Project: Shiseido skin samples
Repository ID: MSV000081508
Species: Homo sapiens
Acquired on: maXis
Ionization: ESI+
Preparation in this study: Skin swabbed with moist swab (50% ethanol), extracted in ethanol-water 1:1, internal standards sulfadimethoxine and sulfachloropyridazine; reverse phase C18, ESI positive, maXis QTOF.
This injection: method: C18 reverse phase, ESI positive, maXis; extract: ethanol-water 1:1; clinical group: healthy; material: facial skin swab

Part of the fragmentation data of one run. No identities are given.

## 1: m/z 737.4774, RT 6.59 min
90.063 <100>
133.082 <86>
157.030 <39>
209.155 <55>
215.059 <54>
247.166 <46>
295.282 <51>
316.143 <51>
383.150 <38>
383.720 <49>
384.862 <44>
389.867 <45>
398.223 <51>
411.844 <49>
479.351 <43>
488.303 <47>
494.153 <47>
503.229 <42>
507.211 <37>
515.801 <41>
554.784 <43>
577.092 <62>
585.796 <64>
586.135 <37>
638.469 <41>
639.213 <41>
651.710 <50>
677.442 <40>

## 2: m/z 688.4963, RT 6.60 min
177.109 <43>
180.127 <35>
183.139 <37>
233.070 <65>
255.230 <49>
257.140 <36>
259.130 <46>
263.145 <41>
265.172 <98>
283.266 <36>
297.883 <53>
332.195 <41>
383.188 <43>
421.204 <40>
492.762 <70>
497.740 <70>
531.947 <45>
540.261 <57>
546.874 <35>
571.360 <83>
572.614 <44>
617.541 <70>
630.548 <36>
633.254 <43>
641.487 <37>
684.413 <50>
685.495 <36>
686.509 <100>

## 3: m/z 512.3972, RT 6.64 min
92.077 <11>
123.121 <10>
127.145 <13>
133.084 <24>
145.090 <14>
177.117 <29>
205.150 <11>
213.220 <34>
229.921 <13>
261.135 <11>
327.201 <54>
328.215 <11>
329.201 <14>
340.015 <11>
397.178 <9>
397.302 <15>
413.971 <14>
422.796 <11>
451.356 <12>
475.276 <9>
494.279 <9>
495.067 <11>
495.137 <11>
495.382 <100>
496.389 <60>
501.278 <10>
504.080 <12>
509.504 <16>

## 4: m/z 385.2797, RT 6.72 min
121.097 <50>
131.083 <53>
163.068 <35>
175.152 <33>
198.083 <41>
215.883 <44>
233.210 <50>
276.943 <40>
284.011 <37>
296.825 <21>
304.162 <32>
305.875 <40>
310.998 <30>
317.104 <38>
325.190 <39>
339.209 <22>
350.886 <46>
355.212 <31>
385.281 <100>

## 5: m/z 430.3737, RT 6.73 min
311.293 <100>
312.297 <30>
313.304 <4>
415.189 <5>
428.369 <4>

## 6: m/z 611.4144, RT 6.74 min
103.075 <11>
133.085 <5>
147.100 <12>
227.200 <100>
228.202 <13>
609.389 <3>

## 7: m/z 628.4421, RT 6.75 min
103.075 <4>
147.099 <5>
227.200 <100>
228.202 <15>
611.439 <5>

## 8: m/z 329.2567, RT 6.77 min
81.071 <4>
95.085 <12>
97.061 <3>
97.099 <3>
103.042 <6>
107.084 <8>
107.101 <4>
109.104 <8>
110.106 <4>
121.099 <12>
123.113 <9>
125.092 <5>
125.130 <8>
135.116 <18>
136.124 <4>
137.133 <3>
139.111 <7>
149.134 <14>
163.148 <4>
219.213 <43>
220.214 <8>
237.221 <100>
238.226 <14>
255.233 <11>
256.882 <3>
273.071 <3>
311.258 <50>
312.261 <14>

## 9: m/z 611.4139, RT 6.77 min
89.059 <28>
102.065 <39>
151.115 <31>
221.068 <30>
227.201 <100>
258.075 <31>
258.174 <30>
294.231 <24>
300.129 <26>
309.272 <23>
311.270 <26>
314.884 <27>
327.206 <34>
352.253 <29>
376.222 <29>
450.269 <29>
470.521 <31>
487.261 <29>
527.340 <24>
531.385 <27>
547.534 <38>
563.181 <34>
569.308 <22>
590.529 <56>
590.790 <42>
597.455 <47>
608.349 <22>
609.404 <28>

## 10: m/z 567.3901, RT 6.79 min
103.114 <5>
147.102 <5>
177.975 <6>
221.140 <7>
227.201 <100>
228.209 <16>
229.212 <8>
235.093 <5>
240.228 <5>
268.943 <6>
274.905 <6>
325.098 <7>
355.231 <5>
359.273 <4>
383.236 <4>
391.212 <7>
421.335 <10>
473.262 <5>
487.011 <6>
492.346 <6>
501.155 <5>
510.286 <8>
511.180 <7>
541.078 <5>
545.104 <4>
558.806 <7>
564.336 <6>
565.344 <16>

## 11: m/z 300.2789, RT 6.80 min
97.097 <21>
123.115 <24>
151.111 <19>
180.183 <5>
209.189 <19>
231.875 <18>
245.219 <12>
281.130 <20>
281.247 <10>
298.345 <100>

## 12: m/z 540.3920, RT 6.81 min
103.075 <3>
227.200 <100>
228.204 <10>

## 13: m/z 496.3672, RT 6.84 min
103.075 <6>
227.200 <100>
228.203 <14>

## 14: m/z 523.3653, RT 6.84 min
147.099 <22>
165.943 <18>
227.201 <100>
229.918 <13>
303.303 <28>
306.148 <13>
311.253 <13>
346.871 <15>
350.964 <16>
365.178 <17>
367.065 <13>
377.278 <19>
391.848 <19>
405.212 <13>
425.834 <14>
430.765 <15>
434.017 <16>
439.202 <27>
443.234 <17>
451.331 <13>
481.151 <13>
498.997 <20>
506.359 <16>
507.517 <35>
507.993 <13>
509.495 <24>
520.327 <16>
521.398 <13>

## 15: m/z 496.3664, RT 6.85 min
227.200 <100>
228.204 <12>
479.359 <4>

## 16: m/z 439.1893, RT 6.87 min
199.024 <25>
222.136 <17>
227.198 <23>
228.198 <20>
229.203 <42>
239.134 <18>
261.144 <20>
267.195 <21>
287.184 <44>
289.207 <42>
305.193 <24>
315.231 <21>
338.208 <24>
339.218 <17>
341.228 <56>
350.222 <28>
358.237 <17>
359.246 <100>
360.257 <23>
379.093 <19>
393.263 <34>
397.161 <18>
421.194 <95>
421.406 <16>
422.194 <15>
423.219 <24>
424.224 <20>
428.296 <21>

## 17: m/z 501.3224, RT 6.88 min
183.095 <47>
228.197 <46>
264.078 <59>
296.874 <61>
297.296 <16>
309.277 <38>
315.222 <60>
324.201 <47>
325.273 <50>
327.207 <74>
337.224 <68>
339.245 <49>
350.726 <16>
362.853 <72>
391.219 <23>
406.839 <66>
440.213 <64>
443.185 <32>
443.329 <44>
447.262 <30>
463.184 <35>
481.282 <98>
483.342 <53>
494.443 <44>
498.366 <72>
499.341 <42>
499.377 <58>
499.407 <100>

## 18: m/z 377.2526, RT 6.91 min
189.036 <15>
195.126 <41>
196.129 <58>
260.919 <51>
294.988 <43>
297.135 <49>
303.873 <77>
306.908 <100>
318.881 <9>
322.878 <64>
356.898 <49>

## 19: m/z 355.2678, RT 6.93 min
111.078 <64>
131.084 <17>
135.115 <60>
221.233 <43>
263.232 <73>
313.287 <60>
315.225 <64>
331.297 <52>
333.864 <57>
334.205 <100>
334.855 <47>
349.306 <52>
353.263 <47>

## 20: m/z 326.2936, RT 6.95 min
123.115 <23>
141.127 <24>
223.049 <17>
244.941 <22>
247.235 <13>
278.905 <27>
303.176 <42>
308.296 <19>
308.904 <19>
309.297 <17>
324.360 <100>

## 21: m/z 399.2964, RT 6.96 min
205.172 <59>
224.924 <100>
244.003 <95>
293.897 <75>
297.289 <49>
303.189 <71>
304.897 <74>
307.197 <86>
310.154 <17>
310.912 <83>
311.289 <50>
332.947 <69>
334.265 <46>
336.819 <69>
358.277 <80>
382.200 <46>

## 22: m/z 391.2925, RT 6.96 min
147.099 <4>
149.016 <13>
183.221 <10>
225.098 <5>
227.200 <100>
228.204 <15>
260.920 <13>
293.810 <3>
318.853 <10>
320.337 <3>
342.869 <23>
389.263 <11>

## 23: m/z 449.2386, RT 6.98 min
218.107 <4>
255.251 <4>
293.132 <5>
369.298 <100>
370.305 <15>
379.104 <3>
447.279 <4>

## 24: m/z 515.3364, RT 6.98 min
224.102 <11>
237.900 <38>
267.161 <20>
288.200 <34>
303.180 <100>
304.182 <38>
305.216 <76>
321.195 <24>
339.246 <37>
345.207 <26>
348.254 <22>
385.371 <7>
414.871 <10>
419.240 <21>
431.069 <25>
439.331 <22>
459.062 <25>
473.251 <21>
479.421 <33>
481.260 <34>
496.341 <21>
496.374 <17>
498.487 <20>
513.360 <61>

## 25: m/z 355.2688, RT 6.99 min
91.056 <58>
119.084 <93>
133.095 <92>
163.149 <64>
217.194 <76>
245.223 <73>
263.238 <40>
267.122 <93>
285.174 <100>
288.932 <74>
295.800 <26>
308.910 <50>
331.301 <37>
337.236 <72>
338.218 <39>
338.989 <84>
353.261 <97>

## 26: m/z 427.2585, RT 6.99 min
87.041 <5>
89.049 <7>
124.989 <5>
133.086 <7>
151.099 <19>
187.149 <5>
221.136 <6>
285.281 <5>
309.269 <7>
321.132 <7>
324.320 <15>
329.297 <5>
347.316 <100>
348.318 <25>
349.166 <3>
391.979 <3>
396.863 <7>
407.333 <6>
425.254 <3>

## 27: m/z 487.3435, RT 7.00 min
203.178 <21>
254.916 <19>
255.072 <24>
270.177 <21>
311.325 <13>
314.085 <29>
318.180 <9>
322.865 <16>
335.183 <19>
335.219 <24>
348.349 <16>
371.982 <23>
405.233 <18>
418.883 <17>
446.862 <16>
447.819 <11>
451.273 <13>
459.842 <26>
462.179 <27>
466.233 <25>
466.777 <8>
469.199 <16>
472.301 <15>
477.228 <29>
480.312 <13>
480.877 <16>
484.382 <14>
485.108 <100>

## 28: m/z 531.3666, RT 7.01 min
97.061 <69>
216.093 <41>
239.230 <34>
250.261 <37>
271.191 <54>
275.863 <41>
277.107 <39>
283.259 <39>
291.166 <43>
295.114 <53>
319.206 <39>
403.299 <37>
404.482 <41>
417.958 <42>
433.157 <34>
471.236 <94>
472.233 <44>
474.781 <75>
488.200 <37>
492.781 <49>
498.499 <48>
499.499 <48>
507.505 <100>
508.004 <45>
511.763 <33>
518.968 <39>
520.227 <50>
529.351 <88>

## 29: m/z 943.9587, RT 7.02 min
184.070 <28>
211.058 <36>
311.285 <100>
316.898 <34>
319.163 <39>
339.251 <38>
392.278 <27>
463.308 <36>
494.555 <44>
538.302 <45>
560.309 <35>
593.292 <27>
614.168 <27>
618.358 <49>
623.382 <30>
648.187 <61>
661.398 <35>
715.643 <28>
758.860 <31>
775.964 <48>
810.567 <40>
854.237 <42>
884.614 <29>
904.492 <29>
910.604 <29>
912.114 <38>
940.558 <72>
941.018 <35>

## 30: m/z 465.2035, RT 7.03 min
152.043 <41>
165.086 <36>
255.231 <48>
269.210 <41>
270.187 <58>
271.203 <50>
275.080 <30>
287.188 <61>
289.204 <90>
290.220 <41>
291.914 <33>
313.884 <44>
315.210 <49>
315.857 <37>
342.233 <40>
359.245 <48>
365.264 <30>
369.299 <100>
370.295 <67>
376.867 <38>
385.255 <42>
393.843 <30>
403.263 <66>
405.175 <35>
445.095 <34>
447.343 <43>
449.255 <68>
463.317 <45>

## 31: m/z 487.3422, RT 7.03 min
109.102 <24>
129.049 <27>
174.032 <37>
191.173 <30>
218.940 <21>
249.143 <29>
259.099 <32>
313.129 <27>
313.204 <28>
316.220 <22>
339.246 <36>
340.251 <25>
366.955 <38>
391.340 <100>
403.269 <25>
408.353 <24>
411.317 <34>
413.848 <50>
419.676 <35>
434.334 <36>
465.208 <21>
467.050 <56>
468.407 <30>
469.209 <32>
471.195 <25>
484.376 <31>
485.100 <34>
485.355 <42>

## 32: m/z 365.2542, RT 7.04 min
157.179 <81>
226.949 <65>
228.199 <63>
248.182 <9>
253.074 <100>
301.244 <79>
306.898 <80>
312.211 <62>
312.897 <45>
343.119 <65>

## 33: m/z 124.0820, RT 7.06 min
107.056 <10>
124.084 <100>

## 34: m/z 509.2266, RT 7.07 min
133.084 <21>
140.004 <27>
175.093 <18>
189.161 <15>
251.169 <31>
253.186 <35>
254.185 <26>
271.193 <89>
285.180 <15>
285.209 <18>
289.200 <100>
293.070 <17>
297.214 <23>
305.204 <16>
310.803 <17>
311.210 <27>
315.213 <20>
351.231 <15>
355.229 <22>
385.265 <21>
403.267 <19>
404.272 <24>
409.193 <28>
429.291 <47>
447.292 <74>
498.989 <18>
507.270 <17>
507.416 <17>

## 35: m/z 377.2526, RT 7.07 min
133.981 <77>
188.965 <47>
218.096 <100>
221.118 <48>
246.181 <15>
278.858 <69>
287.822 <15>
313.904 <49>
340.879 <58>
356.220 <40>
359.231 <12>
365.307 <47>

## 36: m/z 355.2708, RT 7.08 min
103.047 <4>
118.059 <7>
147.085 <8>
147.129 <6>
177.164 <11>
245.228 <4>
252.767 <9>
252.865 <4>
255.140 <7>
264.242 <7>
273.078 <7>
283.875 <4>
305.863 <6>
307.204 <6>
313.858 <6>
314.299 <4>
322.138 <6>
331.191 <11>
331.308 <7>
331.333 <4>
337.268 <9>
338.866 <4>
353.264 <100>

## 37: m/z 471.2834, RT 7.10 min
89.062 <6>
95.046 <4>
133.091 <6>
142.946 <5>
151.094 <5>
177.111 <8>
195.118 <10>
196.136 <6>
205.082 <5>
217.102 <4>
245.060 <7>
247.169 <5>
269.178 <4>
273.097 <7>
285.283 <4>
333.185 <4>
346.917 <5>
354.272 <4>
384.333 <4>
391.288 <5>
391.341 <100>
391.388 <4>
392.349 <22>
393.347 <5>
403.299 <8>
429.112 <5>
429.852 <3>
469.266 <6>

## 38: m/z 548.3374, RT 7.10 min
85.098 <17>
131.072 <14>
133.084 <18>
155.067 <19>
159.101 <14>
177.191 <18>
189.059 <17>
217.120 <17>
221.147 <15>
255.230 <49>
256.243 <21>
283.174 <23>
310.190 <15>
321.932 <22>
336.886 <25>
387.188 <21>
389.211 <13>
399.695 <20>
431.949 <15>
433.938 <14>
440.255 <17>
512.202 <15>
527.015 <17>
536.980 <15>
545.400 <89>
545.848 <29>
546.402 <100>
546.484 <16>

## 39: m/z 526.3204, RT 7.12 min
90.060 <13>
103.075 <23>
117.089 <16>
162.984 <10>
198.177 <10>
203.173 <10>
207.013 <16>
207.134 <16>
213.217 <14>
244.994 <10>
252.918 <11>
255.229 <100>
256.002 <12>
256.236 <18>
295.910 <14>
299.198 <11>
333.185 <12>
345.307 <17>
369.200 <9>
385.248 <10>
387.230 <17>
399.667 <17>
448.280 <10>
471.287 <11>
498.491 <13>
507.353 <11>
515.339 <16>
523.556 <13>

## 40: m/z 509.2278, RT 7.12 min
103.075 <52>
119.085 <62>
207.057 <37>
240.918 <27>
251.078 <29>
254.195 <46>
255.238 <73>
256.244 <38>
266.957 <35>
269.177 <36>
283.182 <47>
307.214 <43>
309.279 <29>
319.933 <35>
339.969 <45>
359.243 <29>
377.250 <36>
402.232 <55>
403.275 <58>
404.285 <55>
411.347 <34>
429.294 <100>
440.838 <30>
447.293 <33>
448.310 <51>
479.819 <33>
489.508 <30>
502.361 <35>

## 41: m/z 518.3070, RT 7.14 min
89.061 <9>
103.075 <6>
133.084 <14>
176.147 <5>
187.086 <7>
191.124 <6>
191.192 <5>
196.116 <5>
211.199 <6>
217.123 <14>
239.171 <6>
255.232 <100>
255.300 <8>
256.234 <28>
262.164 <7>
271.204 <5>
333.190 <5>
363.206 <5>
435.364 <22>
436.369 <22>
507.510 <6>
507.984 <6>
515.270 <9>
515.316 <10>
515.389 <17>
515.859 <13>
516.260 <6>
516.366 <6>

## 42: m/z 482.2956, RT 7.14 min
103.076 <11>
131.065 <13>
147.106 <15>
161.062 <10>
161.121 <8>
200.920 <7>
202.072 <9>
211.221 <7>
219.068 <11>
255.233 <100>
256.233 <12>
279.187 <9>
295.078 <12>
311.188 <12>
322.867 <10>
329.290 <7>
331.166 <7>
363.320 <9>
373.206 <19>
375.222 <8>
382.126 <8>
398.861 <6>
427.298 <7>
441.322 <6>
467.494 <10>
471.303 <8>
480.262 <8>
480.316 <17>

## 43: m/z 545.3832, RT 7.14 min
143.108 <55>
213.110 <34>
224.915 <53>
234.956 <63>
245.143 <36>
252.892 <37>
269.138 <37>
284.273 <44>
289.165 <57>
293.203 <49>
297.277 <49>
311.190 <56>
311.294 <42>
329.203 <50>
330.935 <45>
383.322 <45>
385.257 <45>
416.270 <52>
419.209 <43>
445.291 <43>
471.332 <70>
479.295 <45>
497.343 <100>
510.004 <45>
542.328 <31>
542.367 <37>
543.346 <81>
543.397 <89>

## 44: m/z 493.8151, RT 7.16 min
89.059 <5>
96.087 <3>
103.075 <8>
147.105 <3>
177.113 <4>
189.160 <3>
199.144 <3>
249.179 <5>
255.231 <100>
255.273 <6>
256.238 <10>
264.905 <3>
269.141 <4>
278.944 <4>
304.164 <4>
352.993 <3>
413.328 <5>
427.218 <4>
435.134 <4>
448.804 <3>
479.392 <7>
487.157 <3>
491.106 <4>
493.809 <6>

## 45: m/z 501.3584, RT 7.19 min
101.047 <5>
193.139 <18>
197.158 <19>
251.079 <15>
290.893 <21>
313.207 <22>
350.762 <26>
381.152 <17>
435.185 <39>
438.226 <17>
441.227 <17>
461.191 <13>
470.149 <9>
474.301 <22>
478.192 <16>
491.672 <5>
498.367 <30>
499.379 <100>

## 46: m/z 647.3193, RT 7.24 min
178.046 <20>
199.093 <28>
239.085 <20>
243.111 <18>
277.939 <17>
314.878 <20>
365.277 <34>
371.977 <21>
455.347 <17>
469.264 <35>
481.351 <17>
483.371 <20>
511.282 <16>
521.252 <14>
527.389 <100>
528.392 <24>
528.429 <30>
533.233 <18>
557.713 <16>
567.434 <16>
568.440 <28>
577.891 <22>
579.425 <16>
600.866 <20>
611.750 <16>
617.387 <20>
644.007 <27>
644.331 <14>

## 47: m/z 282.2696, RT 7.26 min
85.058 <61>
134.885 <75>
199.168 <100>
207.212 <63>
236.018 <88>
242.839 <62>
260.904 <74>
279.195 <20>

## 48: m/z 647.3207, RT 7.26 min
117.089 <31>
133.082 <30>
177.109 <32>
177.164 <45>
209.079 <23>
217.148 <43>
233.179 <28>
248.935 <38>
283.118 <23>
387.874 <34>
415.258 <27>
464.520 <44>
471.238 <44>
481.816 <24>
488.589 <28>
491.121 <23>
527.386 <100>
528.398 <30>
529.398 <29>
567.431 <55>
568.369 <24>
594.339 <33>
617.362 <53>
624.156 <30>
633.868 <39>
644.021 <55>
644.321 <24>
645.729 <32>

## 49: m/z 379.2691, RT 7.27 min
159.132 <15>
183.829 <3>
232.079 <21>
233.079 <8>
250.087 <100>
252.089 <9>
295.192 <12>
334.853 <9>
361.262 <16>
362.855 <5>
363.207 <6>

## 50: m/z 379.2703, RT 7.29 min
178.080 <32>
190.078 <9>
204.074 <12>
225.096 <19>
232.076 <97>
233.074 <26>
250.084 <100>
251.091 <41>
296.889 <35>
312.050 <25>
319.042 <35>
329.292 <18>
352.181 <21>
358.192 <22>

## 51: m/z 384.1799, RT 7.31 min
159.070 <100>
197.131 <63>
211.181 <53>
212.964 <47>
259.080 <29>
263.224 <48>
273.074 <50>
303.135 <67>
362.199 <46>
378.153 <14>
381.661 <29>
382.226 <60>
382.388 <69>
